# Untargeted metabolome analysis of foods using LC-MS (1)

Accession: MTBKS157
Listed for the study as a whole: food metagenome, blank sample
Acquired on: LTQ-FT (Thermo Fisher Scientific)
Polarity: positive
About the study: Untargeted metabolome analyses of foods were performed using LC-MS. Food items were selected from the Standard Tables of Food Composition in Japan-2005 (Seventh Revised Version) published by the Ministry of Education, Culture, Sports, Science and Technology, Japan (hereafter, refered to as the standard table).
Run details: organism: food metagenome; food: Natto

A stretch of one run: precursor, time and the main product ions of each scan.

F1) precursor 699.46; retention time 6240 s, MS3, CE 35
441.375:100 568.402:49 554.409:48 455.277:46 681.478:41 550.394:33 473.425:33 437.265:23 653.578:22 582.579:20 356.319:16 423.312:14 245.217:13 586.718:12 469.294:12 508.151:12 636.198:11 394.981:11

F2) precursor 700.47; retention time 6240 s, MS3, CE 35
455.218:100 456.328:86 442.516:58 681.740:53 682.427:51 296.165:49 441.350:47 395.076:44 587.524:39 541.279:36 654.448:36 568.593:35 551.266:32 521.734:30 520.955:29 555.489:28 409.467:28 569.632:26

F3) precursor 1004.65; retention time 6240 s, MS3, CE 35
667.575:100 986.631:99 845.723:87 891.542:86 760.471:50 652.906:47 776.685:43 860.002:43 873.421:42 546.369:38 677.469:38 887.655:38 645.392:37 976.522:36 419.408:34 905.113:33 560.229:31 718.456:29

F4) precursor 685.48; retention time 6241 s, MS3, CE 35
441.278:100 554.240:57 508.217:46 536.411:27 395.194:26 667.451:25 342.021:22 455.193:20 423.156:19 227.060:16 568.360:16 326.069:15 459.277:14 509.261:12 550.326:12 328.315:12 281.167:10 604.276:10

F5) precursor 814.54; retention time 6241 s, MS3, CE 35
742.634:100 463.376:62 391.399:29 796.609:9 770.665:8 726.479:8 716.666:6 365.275:6 671.594:4 741.855:3 708.656:3 375.495:3

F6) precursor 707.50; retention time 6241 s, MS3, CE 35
463.336:100 594.464:77 391.437:38 608.465:19 477.436:5 607.635:5 481.346:5 576.492:4 548.572:4 389.179:3

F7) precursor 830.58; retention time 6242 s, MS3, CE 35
758.603:100 479.334:41 478.383:12 464.386:9 812.857:9 786.570:6 477.324:4 522.452:4 732.379:4 740.421:4 742.457:3 802.754:3 714.484:3

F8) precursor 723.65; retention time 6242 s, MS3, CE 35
610.289:100 479.311:66 493.305:37 624.685:17 592.392:16 596.017:11 477.550:10 381.587:9 398.492:6 497.493:6 435.580:5 694.246:5 478.674:5 705.557:4 464.139:3

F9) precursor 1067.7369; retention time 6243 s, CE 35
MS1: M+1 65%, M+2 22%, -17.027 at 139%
881.701:100 1049.891:23 730.758:16 1033.565:15 868.150:14 1007.019:14 541.346:13 729.472:12 484.893:12 739.826:11 717.394:10 935.624:9

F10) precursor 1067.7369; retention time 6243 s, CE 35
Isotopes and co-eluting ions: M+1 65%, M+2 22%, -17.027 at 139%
1050.615:100 703.725:91 919.234:60 952.649:47 707.174:47 994.930:45 714.406:33 592.188:33 980.171:31 953.532:31 437.451:31 453.545:30 937.261:28 525.394:25 833.401:24 777.849:22 1009.709:18 719.297:17

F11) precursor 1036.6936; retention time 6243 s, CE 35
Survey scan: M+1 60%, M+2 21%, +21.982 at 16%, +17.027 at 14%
686.435:100 1019.596:64 685.448:52 1020.687:50 687.552:44 906.560:29 924.560:29 597.280:26 925.513:16 907.705:14 809.707:14 878.557:12 696.419:11 555.339:11 554.347:11 938.411:10 579.411:10 810.566:10

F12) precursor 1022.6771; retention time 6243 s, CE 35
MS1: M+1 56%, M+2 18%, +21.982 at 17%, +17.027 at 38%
685.530:100 1004.734:99 671.489:51 891.564:36 863.342:26 794.528:25 695.359:22 554.362:22 681.493:21 441.430:17 909.370:16 582.471:14 792.476:13 596.312:11 663.375:10 667.598:10 910.007:10 653.696:9

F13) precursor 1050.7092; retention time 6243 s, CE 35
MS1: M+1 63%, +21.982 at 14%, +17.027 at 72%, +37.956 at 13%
1034.645:100 686.542:69 700.417:67 685.611:66 1033.635:62 701.510:50 699.495:50 687.524:30 824.451:30 939.623:28 920.534:26 892.569:26 893.639:25 921.659:23 611.501:23 823.469:23 937.847:22 936.803:17

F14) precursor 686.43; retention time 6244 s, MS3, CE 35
554.441:100 442.394:99 537.139:92 441.396:76 555.316:76 509.323:73 456.438:54 668.597:52 395.550:47 423.557:38 527.398:34 572.604:29 229.081:25 524.477:25 455.212:25 460.366:25 424.275:24 569.407:23

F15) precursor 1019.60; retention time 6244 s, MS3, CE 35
1001.632:100 668.312:84 691.181:36 660.564:36 887.731:33 351.490:30 667.489:28 579.262:24 878.756:23 560.174:22 905.744:21 630.911:19 975.925:18 710.698:16 674.583:16 809.953:15 553.404:14 793.319:14

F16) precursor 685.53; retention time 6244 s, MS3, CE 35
441.345:100 554.487:42 667.554:27 622.373:24 508.186:24 536.485:23 423.200:22 455.090:21 395.487:19 360.417:11 281.135:10 200.913:10 327.889:9 509.417:9 567.909:8 649.329:7 227.240:6 297.288:5

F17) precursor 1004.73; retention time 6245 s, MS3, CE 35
667.585:100 845.310:62 746.278:53 873.488:51 905.576:46 621.332:43 653.498:40 976.425:38 776.408:33 775.392:32 885.944:32 483.382:31 560.202:31 986.733:28 451.153:26 891.547:26 437.325:19 639.263:17

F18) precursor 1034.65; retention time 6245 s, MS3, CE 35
683.548:100 790.661:94 668.554:86 806.804:79 874.052:76 804.235:75 1006.814:65 673.744:58 709.393:57 554.425:55 680.652:53 827.103:51 947.572:48 669.494:44 904.111:40 693.595:35 903.464:34 929.884:32

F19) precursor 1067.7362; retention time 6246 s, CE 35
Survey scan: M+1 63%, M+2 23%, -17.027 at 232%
716.753:100 715.367:96 1050.014:93 586.566:75 780.420:41 501.741:38 478.569:31 880.912:27 977.420:27 687.816:25

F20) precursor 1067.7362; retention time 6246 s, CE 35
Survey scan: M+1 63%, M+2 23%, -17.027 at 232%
1036.993:100 758.574:31 695.740:26 969.509:22 932.408:17 503.471:16 865.107:16 1050.798:15

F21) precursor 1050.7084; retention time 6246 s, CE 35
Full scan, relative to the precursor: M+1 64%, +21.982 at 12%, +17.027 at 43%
1033.642:100 686.447:95 685.458:51 920.568:38 700.498:34 1034.655:29 938.652:27 892.528:27 823.587:19 611.422:18 699.533:17 687.519:17 710.438:16 610.374:14 441.230:11 939.578:10 1023.538:10 919.802:10

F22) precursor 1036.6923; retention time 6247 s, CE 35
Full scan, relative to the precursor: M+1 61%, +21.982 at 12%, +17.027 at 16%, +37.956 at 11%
1020.607:100 687.445:73 686.498:72 685.596:27 907.697:19 879.446:18 924.733:15 810.481:12 925.677:12 442.318:11 667.462:11 555.250:10 484.509:10 696.699:10 483.361:10 1019.315:10 878.211:9 597.239:9

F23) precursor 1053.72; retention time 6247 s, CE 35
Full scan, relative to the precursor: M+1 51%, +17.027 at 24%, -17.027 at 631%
686.514:100 1035.607:86 687.443:83 1034.702:56 921.666:42 711.425:23 939.559:23 701.551:20 685.481:19 922.670:18 688.606:18 700.484:18 669.339:18 920.773:17 825.376:17 702.638:16 1007.610:15 824.657:15

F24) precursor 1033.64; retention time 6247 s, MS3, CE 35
1005.719:100 690.812:68 805.696:56 779.639:52 708.444:50 674.648:50 691.493:49 873.967:47 668.253:41 673.481:36 572.020:33 987.999:33 846.417:29 593.010:28 574.896:27 536.166:27 920.780:27 370.971:26

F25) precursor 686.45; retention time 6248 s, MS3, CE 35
441.319:100 442.297:100 555.440:88 537.368:61 424.194:54 668.520:44 509.301:37 423.481:35 460.383:32 554.349:31 573.300:30 395.201:29 456.189:24 527.449:22 280.927:21 342.121:19 329.071:18 508.403:17

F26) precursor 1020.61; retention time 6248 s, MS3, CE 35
679.182:100 776.672:96 790.388:93 579.390:90 668.512:82 889.506:81 791.895:76 1002.790:70 703.908:64 661.204:64 861.565:57 669.381:51 578.552:47 326.464:44 792.652:44 876.302:38 733.742:35 957.574:34

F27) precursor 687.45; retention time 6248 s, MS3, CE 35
443.391:100 442.377:94 456.521:87 555.227:79 460.572:68 509.373:63 396.401:60 538.407:56 537.241:54 556.394:48 441.183:38 542.035:35 226.951:34 570.497:32 651.432:31 552.579:31 650.378:29 423.217:28

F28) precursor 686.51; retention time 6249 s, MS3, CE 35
441.291:100 442.407:93 424.167:53 527.426:45 267.803:34 323.975:32 569.504:28 247.157:28 360.333:28 396.538:26 456.268:25 639.614:24 296.394:21 555.479:20 536.564:16 298.018:14 537.325:12 459.449:12

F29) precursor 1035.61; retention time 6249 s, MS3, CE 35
1017.544:100 668.545:85 805.696:67 1018.706:66 681.395:59 903.467:59 745.326:48 848.691:45 990.115:44 556.800:39 669.610:38 575.107:37 594.368:29 531.450:27 675.401:26 645.744:24 442.307:23 840.851:23

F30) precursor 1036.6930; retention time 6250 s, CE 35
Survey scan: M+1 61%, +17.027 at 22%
685.471:100 1018.552:56 923.572:22 905.581:16 596.319:13 877.483:13 667.496:12 695.461:10 808.504:9 441.320:9 554.303:7 677.345:6 792.359:6 483.309:6 1008.677:5 536.271:5 709.425:4 1000.582:4
